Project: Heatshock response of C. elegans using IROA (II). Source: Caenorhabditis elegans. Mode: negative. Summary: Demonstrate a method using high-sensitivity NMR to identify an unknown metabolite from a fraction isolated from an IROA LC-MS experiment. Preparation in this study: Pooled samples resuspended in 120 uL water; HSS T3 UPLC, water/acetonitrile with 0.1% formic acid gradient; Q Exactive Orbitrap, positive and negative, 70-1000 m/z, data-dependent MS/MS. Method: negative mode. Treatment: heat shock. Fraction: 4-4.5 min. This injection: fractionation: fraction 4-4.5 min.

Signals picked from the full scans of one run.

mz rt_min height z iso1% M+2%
170.8327 5.23 8.8e4 - - -
162.8386 5.23 6.1e4 - - -
192.9321 5.23 5.6e4 - - -
138.8691 5.23 4.7e4 - - -
172.8297 5.23 4.7e4 - - -
90.0191 5.23 4.6e4 - - -
147.0295 5.23 2.5e4 - - -
316.9580 5.25 5.5e5 - - -
264.9431 5.25 4.3e5 - - -
322.9750 5.25 3.5e5 - - -
170.8703 5.25 1.9e5 - - -
294.9759 5.25 1.7e5 - - -
222.9772 5.25 1.3e5 - - -
126.8806 5.25 1.2e5 - - -
180.8615 5.25 1.1e5 - - -
134.8748 5.25 1.0e5 - - -
123.9460 5.25 9.7e4 - - -
178.8644 5.25 9.4e4 - - -
160.8415 5.25 7.3e4 - - -
144.8814 5.25 7.2e4 - - -
138.9064 5.25 6.7e4 - - -
168.8357 5.25 5.8e4 - - -
182.8589 5.25 4.1e4 - - -
199.0601 5.25 3.7e4 - - -
138.8707 5.25 3.3e4 - - -
196.9616 5.25 2.9e4 - - -
180.8990 5.27 3.4e5 - - -
136.9093 5.27 2.3e5 - - -
294.1701 5.27 1.8e5 - - -
112.9989 5.27 1.4e5 - - -
182.8959 5.27 1.2e5 - - -
181.9760 5.27 1.0e5 - - -
128.8777 5.27 6.2e4 - - -
246.8854 5.27 4.2e4 - - -
148.9183 5.27 3.4e4 - - -
148.0512 5.27 2.5e4 - - -
178.9036 5.27 2.5e4 - - -
131.0279 5.27 2.5e4 - - -
201.0762 5.29 2.5e5 - - -
282.9353 5.29 5.1e4 - - -
287.1126 5.29 3.1e4 - - -
222.9608 5.29 2.9e4 - - -
162.9819 5.29 2.7e4 - - -
294.8845 5.29 2.7e4 - - -
208.9340 5.29 2.5e4 - - -
104.9540 5.31 1.5e5 - - -
112.9817 5.31 1.5e5 - - -
174.9480 5.31 1.4e5 - - -
194.1113 5.31 3.7e4 - - -
185.0271 5.33 1.4e5 - - -
345.9005 5.33 4.3e4 - - -
111.0085 5.33 3.3e4 - - -
430.8604 5.35 4.4e4 - - -
314.9228 5.35 2.9e4 - - -
311.9333 5.37 7.3e4 - - -
133.0598 5.37 4.4e4 - - -
207.9178 5.37 3.6e4 - - -
308.9058 5.37 3.4e4 - - -
174.9710 5.37 2.8e4 - - -
160.8921 5.37 2.7e4 - - -
190.0503 5.37 2.7e4 - - -
132.0564 5.37 2.6e4 - - -
373.9033 5.37 2.3e4 - - -
327.9046 5.37 2.2e4 - - -
186.0721 5.37 2.2e4 - - -
213.9631 5.39 2.8e5 - - -
167.0345 5.39 5.3e4 - - -
498.8476 5.39 2.8e4 - - -
240.9277 5.39 2.3e4 - - -
242.9555 5.39 2.2e4 - - -
144.9428 5.41 1.7e5 - - -
195.0632 5.41 1.5e5 - - -
174.9631 5.41 1.4e5 - - -
192.9281 5.41 1.3e5 - - -
227.0529 5.41 1.2e5 - - -
118.9659 5.41 7.4e4 - - -
115.0762 5.41 3.3e4 - - -
190.9368 5.41 2.8e4 - - -
317.9502 5.41 2.6e4 - - -
228.7978 5.41 2.5e4 - - -
234.1057 5.41 2.4e4 - - -
215.9387 5.43 2.4e5 - - -
112.9989 5.43 2.0e5 - - -
217.9364 5.43 1.4e5 - - -
203.0918 5.43 1.1e5 - - -
119.0361 5.43 6.9e4 - - -
144.8811 5.43 3.5e4 - - -
219.9340 5.43 3.1e4 - - -
321.8882 5.43 3.1e4 - - -
172.9573 5.43 2.9e4 - - -
97.0123 5.43 2.7e4 - - -
259.9140 5.43 2.4e4 - - -
118.0409 5.45 2.6e5 - - -
372.9001 5.45 2.6e5 - - -
102.9491 5.45 2.5e5 - - -
294.9522 5.45 6.0e4 - - -
305.9164 5.45 5.3e4 - - -
218.9814 5.45 4.0e4 - - -
227.9661 5.45 3.3e4 - - -
462.8768 5.45 3.3e4 - - -
254.9406 5.45 3.2e4 - - -
356.9227 5.45 3.2e4 - - -
194.1032 5.45 2.4e4 - - -
520.9083 5.45 2.4e4 - - -
250.9639 5.45 2.2e4 - - -
209.0483 5.47 7.9e4 - - -
159.9787 5.48 1.3e5 - - -
550.8625 5.48 2.7e4 - - -
188.9325 5.50 2.4e5 - - -
153.0188 5.50 5.7e4 - - -
482.8753 5.50 5.3e4 - - -
316.8956 5.50 3.3e4 - - -
174.9423 5.50 2.9e4 - - -
134.0357 5.50 2.5e4 - - -
378.9171 5.53 3.7e5 - - -
112.9818 5.53 1.6e5 - - -
420.9052 5.53 7.2e4 - - -
91.0129 5.53 5.9e4 - - -
144.8813 5.53 5.3e4 - - -
181.0137 5.53 4.7e4 - - -
107.9318 5.53 2.9e4 - - -
136.9831 5.53 2.9e4 - - -
436.8770 5.53 2.8e4 - - -
130.0587 5.53 2.5e4 - - -
312.9343 5.53 2.3e4 - - -
123.0197 5.53 2.3e4 - - -
130.9832 5.55 1.3e5 - - -
103.9205 5.55 1.2e5 - - -
180.0521 5.55 2.5e4 - - -
182.8587 5.55 2.5e4 - - -
110.0360 5.55 2.2e4 - - -
174.9332 5.56 6.4e4 - - -
111.0086 5.56 3.6e4 - - -
174.9732 5.56 2.8e4 - - -
174.0851 5.56 2.5e4 - - -
160.9823 5.56 2.5e4 - - -
136.9320 5.56 2.4e4 - - -
201.0762 5.58 4.4e5 - - -
158.0817 5.58 1.0e5 - - -
112.9734 5.58 9.2e4 - - -
193.9260 5.58 2.4e4 - - -
131.0709 5.60 4.1e5 - - -
87.9255 5.60 5.4e4 - - -
243.1228 5.60 3.0e4 - - -
84.0092 5.60 2.6e4 - - -
174.9364 5.60 2.6e4 - - -
160.9756 5.62 1.5e5 - - -
245.1020 5.62 3.5e4 - - -
106.0412 5.64 1.3e5 - - -
179.0344 5.64 8.3e4 - - -
144.8815 5.64 6.3e4 - - -
255.0864 5.64 4.0e4 - - -
231.0865 5.66 1.5e5 - - -
247.1178 5.66 9.9e4 - - -
147.9641 5.66 2.7e4 - - -
359.8700 5.66 2.2e4 - - -
147.9386 5.68 7.1e4 - - -
148.9492 5.68 2.8e4 - - -
163.0032 5.68 2.5e4 - - -
276.1522 5.70 4.6e5 - - -
174.9479 5.70 1.4e5 - - -
100.9054 5.70 3.1e4 - - -
154.9956 5.70 3.0e4 - - -
174.9708 5.70 2.9e4 - - -
293.1749 5.70 2.8e4 - - -
113.0183 5.70 2.7e4 - - -
129.0589 5.72 2.8e5 - - -
112.9991 5.72 1.5e5 - - -
174.9767 5.72 5.4e4 - - -
185.0812 5.74 4.4e5 1 12 -
254.9406 5.74 3.0e4 - - -
139.0760 5.74 3.0e4 - - -
174.0822 5.74 2.7e4 - - -
314.9228 5.74 2.5e4 - - -
242.9296 5.74 2.3e4 - - -
164.0428 5.74 2.1e4 - - -
127.0492 5.76 6.3e5 - - -
122.0325 5.76 5.9e5 1 15 -
164.0459 5.76 5.9e4 - - -
173.0759 5.76 5.0e4 - - -
259.9180 5.76 2.8e4 - - -
97.0299 5.76 2.6e4 - - -
352.9179 5.76 2.5e4 - - -
165.0505 5.76 2.3e4 - - -
280.9656 5.78 1.6e5 - - -
171.0658 5.80 5.7e5 - - -
145.0866 5.80 2.1e5 - - -
176.9515 5.80 1.3e5 - - -
112.9823 5.80 1.2e5 - - -
174.9491 5.80 1.1e5 - - -
239.0528 5.80 1.0e5 - - -
299.9180 5.80 4.9e4 - - -
232.9318 5.80 2.9e4 - - -
190.0503 5.80 2.7e4 - - -
317.1231 5.80 2.4e4 - - -
410.6516 5.80 2.3e4 - - -
498.8475 5.80 2.3e4 - - -
293.7839 5.80 2.2e4 - - -
163.0396 5.82 7.3e4 - - -
194.9236 5.82 6.3e4 - - -
202.1079 5.82 5.6e4 - - -
306.9178 5.82 4.2e4 - - -
222.9608 5.82 2.7e4 - - -
356.9227 5.82 2.1e4 - - -
150.9536 5.84 2.9e4 - - -
154.0506 5.84 2.2e4 - - -
242.9554 5.84 2.2e4 - - -
112.9686 5.86 4.1e4 - - -
148.9183 5.86 2.6e4 - - -
147.9642 5.86 2.1e4 - - -
144.8811 5.88 5.6e4 - - -
113.0173 5.88 3.1e4 - - -
268.9532 5.88 2.8e4 - - -
317.9502 5.88 2.6e4 - - -
227.1279 5.88 2.3e4 - - -
112.9991 5.90 1.4e5 - - -
112.9738 5.90 1.2e5 - - -
174.9306 5.90 7.9e4 - - -
90.9951 5.90 6.8e4 - - -
328.9027 5.90 2.3e4 - - -
161.9420 5.90 2.1e4 - - -
195.0631 5.92 5.4e5 - - -
153.0301 5.92 3.8e4 - - -
205.9354 5.92 2.7e4 - - -
281.0691 5.94 7.6e4 - - -
506.5849 5.94 3.0e4 - - -
203.8454 5.94 2.5e4 - - -
321.8880 5.94 2.4e4 - - -
158.0727 5.94 2.3e4 - - -
192.0660 5.96 5.7e5 - - -
201.0961 5.96 5.0e5 - - -
193.0692 5.96 2.9e5 - - -
200.0928 5.96 2.5e5 - - -
183.0655 5.96 1.9e5 - - -
97.0299 5.96 2.4e4 - - -
226.8005 5.98 1.2e5 - - -
138.8597 5.98 9.5e4 - - -
182.9453 5.98 4.8e4 - - -
157.8715 5.98 2.8e4 - - -
136.8627 6.00 6.3e5 - - -
224.8027 6.00 1.6e5 - - -
112.9400 6.02 4.1e4 - - -
368.8888 6.02 3.5e4 - - -
245.1021 6.02 2.5e4 - - -
196.9617 6.02 2.5e4 - - -
159.8933 6.02 2.3e4 - - -
273.0210 6.04 5.9e5 - - -
129.9754 6.04 4.9e5 - - -
141.0568 6.04 4.8e5 - - -
209.0439 6.04 3.0e5 - - -
228.0407 6.04 2.8e5 - - -
279.0376 6.04 2.7e5 - - -
221.0171 6.04 2.7e5 - - -
267.0007 6.04 2.5e5 - - -
272.0155 6.04 2.4e5 - - -
144.8815 6.04 2.2e5 - - -
98.9073 6.04 1.9e5 - - -
154.9324 6.04 1.8e5 - - -
112.9819 6.04 1.6e5 - - -
227.0372 6.04 1.3e5 - - -
144.9035 6.04 1.2e5 - - -
168.0297 6.04 1.2e5 - - -
98.0711 6.04 1.1e5 - - -
83.0364 6.04 1.1e5 - - -
146.9006 6.04 1.1e5 - - -
222.0204 6.04 1.1e5 - - -
100.9055 6.04 1.1e5 - - -
200.9189 6.04 1.0e5 - - -
278.0343 6.04 9.8e4 - - -
140.0534 6.04 9.7e4 - - -
234.8170 6.04 9.6e4 - - -
92.0507 6.04 9.3e4 - - -
139.0500 6.04 9.3e4 - - -
188.8933 6.04 8.6e4 - - -
236.8167 6.04 7.6e4 - - -
190.8905 6.04 7.3e4 - - -
146.8786 6.04 7.3e4 - - -
232.9590 6.04 6.8e4 - - -
158.9280 6.04 6.7e4 - - -
135.0448 6.04 6.7e4 - - -
233.9297 6.04 6.5e4 - - -
239.0916 6.04 5.9e4 - - -
100.9041 6.04 5.7e4 - - -
119.0529 6.04 5.4e4 - - -
144.8789 6.04 5.4e4 - - -
257.1022 6.04 5.3e4 - - -
266.9091 6.04 4.4e4 - - -
289.1282 6.04 4.0e4 - - -
102.9024 6.04 3.5e4 - - -
144.9770 6.04 3.5e4 - - -
162.9819 6.04 3.4e4 - - -
86.9866 6.04 3.1e4 - - -
160.8921 6.04 3.0e4 - - -
287.1125 6.04 2.9e4 - - -
161.0634 6.04 2.5e4 - - -
186.0722 6.04 2.4e4 - - -
134.0357 6.04 2.1e4 - - -
112.9818 6.06 1.7e5 - - -
194.8918 6.06 8.4e4 - - -
110.9431 6.06 6.2e4 - - -
111.0088 6.06 4.8e4 - - -
347.1337 6.06 4.1e4 - - -
126.0192 6.06 2.8e4 - - -
113.0025 6.08 2.0e5 - - -
223.0968 6.08 3.1e4 - - -
556.8795 6.08 2.7e4 - - -
268.9060 6.08 2.6e4 - - -
151.0396 6.09 1.3e5 - - -
217.1073 6.09 9.9e4 - - -
91.0013 6.09 9.3e4 - - -
112.9721 6.09 8.7e4 - - -
174.9779 6.09 7.8e4 - - -
91.0120 6.09 7.5e4 - - -
112.9990 6.12 1.4e5 - - -
174.9370 6.12 3.3e4 - - -
502.5866 6.12 2.3e4 - - -
149.0828 6.12 2.2e4 - - -
149.0239 6.14 1.3e5 - - -
175.0972 6.14 9.5e4 - - -
232.9314 6.14 3.0e4 - - -
208.9162 6.14 2.8e4 - - -
144.9230 6.14 2.7e4 - - -
156.8942 6.14 2.7e4 - - -
127.0022 6.14 2.2e4 - - -
131.0280 6.14 2.2e4 - - -
520.9083 6.14 2.2e4 - - -
112.9990 6.15 1.3e5 - - -
218.0814 6.17 6.8e5 - - -
223.1013 6.17 6.6e5 - - -
227.1143 6.17 6.4e5 - - -
229.1210 6.17 5.1e5 - - -
221.0945 6.17 4.5e5 - - -
296.1050 6.17 3.0e5 - - -
287.0750 6.17 2.7e5 - - -
86.9761 6.17 2.9e4 - - -
267.1071 6.19 5.1e5 - - -
268.1105 6.19 4.9e5 - - -
261.0870 6.19 3.4e5 - - -
275.9176 6.19 2.9e4 - - -
141.0301 6.19 2.3e4 - - -
174.9711 6.21 3.4e4 - - -
307.8549 6.21 3.4e4 - - -
164.0348 6.23 2.6e5 - - -
171.0584 6.23 2.1e5 - - -
165.0380 6.23 1.5e5 - - -
172.0615 6.23 1.1e5 - - -
189.9309 6.23 6.3e4 - - -
154.9957 6.23 2.6e4 - - -
158.0728 6.23 2.2e4 - - -
112.9990 6.25 1.5e5 - - -
112.9822 6.25 1.2e5 - - -
113.0183 6.25 2.7e4 - - -
147.0295 6.25 2.2e4 - - -
261.1333 6.27 3.0e5 - - -
127.0030 6.27 3.2e4 - - -
162.8386 6.27 2.9e4 - - -
145.0695 6.27 2.9e4 - - -
174.8939 6.27 2.2e4 - - -
132.9808 6.27 2.2e4 - - -
200.1285 6.29 4.7e5 - - -
212.0193 6.29 7.6e4 - - -
146.0243 6.29 3.5e4 - - -
154.0141 6.31 2.2e5 - - -
148.9183 6.31 3.3e4 - - -
174.9788 6.33 7.6e4 - - -
91.0128 6.33 7.4e4 - - -
141.0567 6.33 3.9e4 - - -
244.9386 6.33 2.6e4 - - -
225.1125 6.33 2.3e4 - - -
118.9265 6.35 2.5e4 - - -
436.8769 6.35 2.4e4 - - -
142.8962 6.35 2.3e4 - - -
416.6477 6.35 2.2e4 - - -
297.1333 6.37 3.1e5 - - -
333.1099 6.37 9.1e4 - - -
157.0864 6.37 8.5e4 - - -
112.9699 6.37 6.4e4 - - -
174.9653 6.37 6.1e4 - - -
291.8826 6.37 3.2e4 - - -
462.8769 6.37 2.3e4 - - -
318.8900 6.37 2.3e4 - - -
345.9006 6.37 2.2e4 - - -
316.8958 6.37 2.2e4 - - -
248.8862 6.37 2.1e4 - - -
174.9481 6.39 1.2e5 - - -
231.1229 6.39 4.7e4 - - -
174.9253 6.39 4.1e4 - - -
275.1491 6.39 2.5e4 - - -
190.8903 6.39 2.2e4 - - -
112.9987 6.41 1.5e5 - - -
231.0865 6.41 3.5e4 - - -
166.0618 6.41 3.2e4 - - -
236.9286 6.41 2.8e4 - - -
140.9857 6.41 2.6e4 - - -
293.1749 6.41 2.3e4 - - -
123.9016 6.41 2.3e4 - - -
352.9180 6.43 2.6e4 - - -
146.8786 6.43 2.6e4 - - -
258.9319 6.43 2.3e4 - - -
211.8818 6.43 2.3e4 - - -
